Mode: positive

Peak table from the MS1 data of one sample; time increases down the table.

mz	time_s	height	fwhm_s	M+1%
366.361	734	3.7e1	10	-
449.280	735	6.2e1	4	-
335.254	735	3.4e1	3	-
101.071	735	1.6e1	4	-
328.253	736	1.7e1	4	-
157.078	736	1.6e1	6	-
140.949	738	1.5e1	5	-
145.954	739	1.7e1	7	-
141.958	740	4.6e1	8	-
372.282	740	2.0e1	7	-
283.216	740	3.1e1	4	-
113.961	741	4.1e1	17	-
100.007	741	1.6e1	4	-
454.366	742	2.2e1	4	-
335.250	743	3.7e1	4	-
182.955	743	2.4e1	3	-
157.079	743	1.6e1	7	-
139.984	744	5.6e1	16	-
143.958	744	4.4e1	12	-
223.986	744	2.0e1	10	-
223.981	744	1.7e1	4	-
128.950	745	2.3e1	15	-
415.295	746	3.6e1	7	-
142.986	746	1.6e1	6	-
605.398	747	2.1e1	10	-
600.447	747	1.7e1	7	-
101.503	747	1.5e1	4	-
184.982	748	4.6e1	28	-
480.291	748	3.7e1	5	-
137.963	748	1.7e1	6	-
158.000	748	1.7e1	6	-
158.960	749	5.2e1	17	-
561.387	749	2.9e1	9	-
113.964	750	3.6e1	5	-
182.965	751	3.3e1	5	-
154.968	751	1.8e1	6	-
115.962	752	3.3e1	41	-
367.354	752	1.5e1	3	-
140.989	752	3.2e1	5	-
113.012	752	2.2e1	24	-
223.981	752	2.1e1	9	-
327.243	752	1.4e1	4	-
512.405	754	5.0e1	7	-
301.132	754	5.0e1	4	-
157.080	754	1.7e1	8	-
141.955	755	5.1e1	9	-
556.433	755	2.9e1	2	-
518.359	755	2.3e1	7	-
145.953	757	2.5e1	5	-
112.511	758	2.3e1	4	-
241.884	758	2.0e1	7	-
517.362	758	6.7e1	12	-
101.073	758	1.8e1	3	-
158.957	759	4.9e1	27	-
518.363	761	3.2e1	6	-
301.135	761	2.9e1	4	-
474.334	762	4.2e1	9	-
451.353	762	3.0e1	9	-
142.986	762	1.5e1	3	-
517.356	763	5.8e1	11	-
468.385	763	5.0e1	14	-
111.517	763	4.5e1	48	-
113.961	763	3.6e1	13	-
128.947	764	1.8e1	14	-
495.385	765	1.6e1	4	-
157.077	765	1.6e1	10	-
223.982	765	1.8e1	3	-
424.352	766	2.4e1	6	-
145.949	766	1.5e1	5	-
468.375	766	3.8e1	5	-
100.010	767	1.6e1	7	-
561.386	767	1.8e1	4	-
142.989	769	1.5e1	5	-
143.955	769	5.5e1	21	-
243.878	769	1.7e1	8	-
141.953	770	4.5e1	6	-
424.368	770	2.4e1	5	-
113.962	770	2.7e1	14	-
184.984	771	5.3e1	4	-
561.379	771	1.5e1	4	-
363.302	771	3.4e1	4	-
115.966	772	3.2e1	5	-
468.377	772	2.9e1	4	-
223.983	772	1.7e1	8	-
223.978	773	2.1e1	5	-
512.403	773	1.8e1	5	-
509.274	774	6.2e1	15	-
243.882	774	2.6e1	8	-
338.269	774	5.0e1	10	-
139.984	775	6.3e1	25	-
341.261	775	3.7e1	4	-
363.306	775	3.6e1	14	-
491.263	775	3.5e1	9	-
115.962	775	3.0e1	27	-
142.991	775	1.6e1	5	-
145.951	776	1.9e1	10	-
128.948	776	1.8e1	5	-
182.962	776	4.5e1	10	-
101.063	776	1.6e1	4	-
532.264	778	2.1e1	7	-
145.956	778	1.9e1	6	-
100.010	778	1.9e1	7	-
137.962	779	2.1e1	9	-
408.344	779	1.6e1	3	-
186.969	780	3.4e1	5	-
157.082	780	1.5e1	5	-
140.992	780	3.3e1	32	-
341.258	781	8.1e1	13	26
895.467	781	1.8e1	3	-
517.362	781	1.4e1	4	-
223.984	783	1.9e1	6	-
182.963	784	3.4e1	3	-
100.009	784	2.0e1	13	-
113.962	784	3.2e1	3	-
243.880	784	2.7e1	8	-
110.016	785	2.7e1	14	-
101.070	785	1.7e1	6	-
619.432	786	1.6e1	4	-
386.289	786	1.5e1	6	-
184.981	787	5.4e1	50	-
223.981	787	2.6e1	6	-
385.289	788	4.3e1	6	-
575.401	788	3.5e1	8	-
143.954	789	3.8e1	3	-
338.275	789	5.3e1	7	-
141.981	789	3.0e1	6	-
139.984	790	7.0e1	25	-
491.160	790	4.8e1	13	-
113.963	790	1.8e1	7	-
113.012	790	3.2e1	43	-
241.877	790	2.2e1	5	-
243.886	790	2.0e1	5	-
435.241	791	5.7e1	13	-
531.374	791	4.5e1	6	-
141.953	791	3.0e1	7	-
165.985	791	2.7e1	5	-
340.347	793	5.6e1	5	-
241.883	793	2.3e1	4	-
419.267	794	2.6e1	5	-
157.080	794	2.3e1	12	-
263.232	795	4.5e1	11	-
115.959	795	2.8e1	6	-
143.958	795	5.1e1	31	-
463.299	795	2.1e1	3	-
110.016	796	2.7e1	16	-
493.160	796	2.5e1	9	-
492.165	796	1.6e1	6	-
182.959	796	3.6e1	17	-
157.084	796	1.9e1	4	-
489.159	796	1.7e1	10	35
138.967	796	1.5e1	11	-
531.376	797	5.8e1	6	-
487.356	797	3.9e1	5	-
570.445	797	1.5e1	8	-
491.152	798	4.0e1	8	-
571.450	798	1.5e1	5	-
165.979	799	2.0e1	9	-
487.350	799	6.4e1	5	-
241.878	799	2.7e1	5	-
145.957	799	2.3e1	4	-
140.992	800	3.5e1	7	-
111.519	800	5.0e1	6	-
243.883	800	2.4e1	4	-
128.951	800	1.5e1	4	-
532.379	801	2.0e1	3	-
182.956	803	2.7e1	3	-
223.982	803	2.5e1	12	-
100.010	803	2.0e1	9	-
487.341	804	6.0e1	5	-
270.092	804	4.1e1	4	-
491.158	804	2.0e1	2	-
491.265	804	1.9e1	4	-
531.369	804	3.6e1	7	-
271.082	805	2.3e1	4	-
435.235	805	2.1e1	8	-
918.510	805	1.7e1	5	-
336.318	806	1.7e1	6	-
340.351	806	3.8e1	8	-
580.210	806	2.8e1	8	-
182.963	807	3.7e1	5	-
113.960	807	1.9e1	6	-
487.346	807	5.8e1	10	-
536.163	807	3.6e1	8	-
988.492	807	2.2e1	13	-
917.471	808	1.8e1	6	-
270.091	809	7.5e1	5	27
443.319	809	3.9e1	4	-
115.963	809	3.4e1	13	-
711.190	809	2.9e1	4	-
101.066	809	2.4e1	13	-
484.254	809	3.6e1	3	-
271.087	809	3.0e1	11	-
537.177	810	5.8e1	15	-
966.512	810	4.9e1	13	-
304.971	810	3.5e1	4	-
507.266	810	3.3e1	7	-
509.266	810	2.6e1	5	-
579.182	810	2.3e1	9	-
113.013	810	2.7e1	6	-
1022.435	810	2.3e1	8	-
110.013	810	2.0e1	12	-
399.306	810	1.7e1	5	-
290.605	811	4.8e1	10	-
186.974	811	2.6e1	4	-
473.259	811	2.0e1	2	-
987.503	812	4.9e1	3	-
527.222	812	3.2e1	11	-
484.271	812	2.9e1	6	-
302.972	812	8.0e1	14	-
607.163	812	1.8e1	7	-
182.960	813	4.3e1	4	-
538.180	813	3.1e1	12	-
337.265	813	5.5e1	9	-
578.177	814	4.9e1	3	-
304.968	814	3.3e1	5	-
223.981	814	2.6e1	11	-
541.173	814	7.1e1	6	29
466.260	814	6.8e1	5	-
443.324	814	5.7e1	13	-
270.089	815	7.2e1	5	-
448.244	815	6.0e1	18	-
639.110	815	2.7e1	6	-
291.596	815	2.1e1	5	-
138.973	815	1.7e1	6	-
571.462	815	1.4e1	6	-
184.981	815	4.8e1	9	-
186.969	815	2.7e1	10	-
142.987	815	1.6e1	6	-
143.957	816	5.6e1	18	-
290.602	816	5.1e1	6	-
987.497	816	3.6e1	4	-
112.514	816	3.4e1	28	-
527.220	816	2.9e1	8	-
300.967	816	2.6e1	5	-
607.172	816	1.8e1	6	-
270.596	816	1.7e1	3	-
540.183	817	4.7e1	4	-
100.009	817	1.5e1	12	-
223.984	817	2.5e1	12	-
511.212	818	2.2e1	3	-
341.258	818	1.5e1	4	-
245.877	818	1.6e1	5	-
399.300	820	3.2e1	5	-
507.240	820	1.6e1	3	-
158.963	820	2.2e1	5	-
139.986	821	6.5e1	4	-
141.978	821	4.3e1	11	-
443.318	821	3.7e1	4	-
157.079	821	2.4e1	7	-
113.960	821	1.9e1	20	-
154.967	821	1.7e1	5	-
542.172	821	1.5e1	4	-
417.228	822	4.1e1	3	-
243.882	822	3.4e1	7	-
241.881	822	2.0e1	6	-
110.012	822	1.8e1	5	-
165.983	823	2.1e1	13	-
143.959	824	5.8e1	5	-
138.978	824	1.5e1	5	-
336.319	824	5.8e1	5	-
140.991	825	4.2e1	31	-
139.985	825	7.6e1	22	-
376.313	826	3.5e1	6	-
101.068	826	2.2e1	15	-
512.386	827	1.7e1	5	-
157.080	827	2.3e1	16	-
182.958	828	4.5e1	18	-
184.980	828	6.4e1	16	-
113.012	828	3.4e1	25	-
468.387	828	2.6e1	5	-
223.981	828	2.2e1	4	-
524.356	829	4.2e1	7	-
473.329	829	3.9e1	8	-
110.016	829	2.1e1	22	-
589.433	829	1.5e1	7	-
143.954	830	5.4e1	6	-
145.952	830	2.9e1	13	-
443.312	830	2.4e1	5	-
438.383	830	1.8e1	4	-
241.877	831	1.9e1	6	-
141.975	831	4.6e1	6	-
457.219	831	2.6e1	6	-
407.332	831	2.2e1	6	-
245.871	832	2.2e1	7	-
158.957	832	2.1e1	7	-
144.976	832	1.7e1	4	-
385.280	832	5.0e1	5	-
341.260	832	4.5e1	5	-
385.287	833	4.7e1	7	-
243.874	833	4.4e1	5	-
245.876	834	2.7e1	2	-
297.229	834	1.7e1	4	-
110.014	835	2.4e1	12	-
142.988	835	2.1e1	8	-
487.337	835	2.1e1	4	-
117.955	835	1.6e1	14	-
223.984	837	3.0e1	7	-
115.963	838	2.9e1	15	-
115.959	838	2.6e1	6	-
140.994	839	3.9e1	6	-
141.955	840	3.0e1	7	-
142.984	840	2.0e1	3	-
241.878	841	1.7e1	5	-
186.969	841	3.7e1	4	-
141.978	842	4.9e1	6	-
186.975	842	3.6e1	5	-
101.070	842	2.8e1	11	-
443.330	842	1.8e1	5	-
100.009	843	2.0e1	16	-
485.101	843	4.0e1	4	-
531.375	843	1.9e1	5	-
457.228	843	1.6e1	5	-
165.983	844	2.0e1	5	-
157.077	845	2.1e1	6	-
619.423	845	1.5e1	5	-
443.323	845	2.6e1	3	-
355.275	845	2.2e1	10	-
243.881	846	4.4e1	8	-
184.982	846	7.0e1	12	-
156.991	846	1.6e1	3	-
751.498	847	1.5e1	5	-
604.572	847	1.7e1	4	-
524.511	847	1.6e1	7	-
466.431	848	2.5e1	6	-
575.397	848	2.2e1	6	-
487.341	848	1.9e1	7	-
452.419	848	1.8e1	5	-
100.004	848	1.6e1	8	-
335.148	849	6.0e1	4	-
113.959	849	2.0e1	10	-
335.139	850	6.9e1	7	-
399.296	850	2.4e1	11	-
526.422	850	1.5e1	8	-
186.973	850	3.1e1	4	-
100.009	850	1.6e1	5	-
336.155	850	1.5e1	4	-
243.876	851	4.7e1	8	-
241.885	851	1.4e1	3	-
223.981	852	3.1e1	9	-
101.066	852	2.1e1	7	-
580.568	852	1.6e1	5	50
243.880	853	4.4e1	5	26
154.966	853	1.8e1	9	-
494.460	853	1.4e1	6	-
539.166	854	2.8e1	2	21
733.424	854	1.8e1	4	-
245.870	854	2.2e1	9	-
101.501	854	1.8e1	5	-
536.495	854	1.6e1	4	-
619.431	855	1.6e1	4	-
138.972	856	1.7e1	7	-
711.427	856	1.5e1	2	-
223.985	857	3.1e1	4	-
550.519	857	2.0e1	9	-
284.901	857	1.9e1	10	-
142.986	857	1.8e1	7	-
539.180	858	5.8e1	4	-
186.974	858	4.1e1	3	-
480.453	858	1.9e1	4	-
113.010	858	2.8e1	13	-
115.963	858	2.5e1	12	-
526.423	858	1.6e1	5	-
564.543	858	1.4e1	8	-
182.959	859	4.4e1	17	-
243.883	859	4.3e1	4	-
594.576	859	2.1e1	4	-
527.225	859	2.0e1	6	-
570.450	859	1.6e1	5	-
633.413	859	1.5e1	4	-
548.501	859	1.5e1	4	-
243.876	859	4.5e1	4	-
448.242	860	6.4e1	5	-
576.526	860	1.6e1	4	-
524.494	860	1.5e1	6	-
443.318	860	3.7e1	11	-
145.949	860	2.4e1	5	-
560.532	860	1.6e1	4	-
186.980	861	2.7e1	4	-
157.081	861	2.4e1	14	-
482.440	861	2.2e1	3	-
571.451	861	1.8e1	5	-
144.977	861	1.6e1	6	-
100.010	862	2.1e1	14	-
312.253	862	2.0e1	9	-
648.627	862	1.6e1	5	-
487.346	862	3.8e1	11	-
241.879	862	1.8e1	5	-
580.555	862	1.7e1	5	-
516.439	862	1.4e1	5	-
443.329	863	3.8e1	6	-
494.451	864	1.6e1	5	-
506.244	864	8.3e1	11	-
165.983	864	2.2e1	4	-
606.589	864	1.9e1	11	-
576.518	864	1.6e1	4	-
184.982	865	6.8e1	12	-
566.546	865	2.4e1	8	-
590.538	865	2.0e1	9	-
602.547	865	1.4e1	5	-
270.089	865	6.6e1	13	34
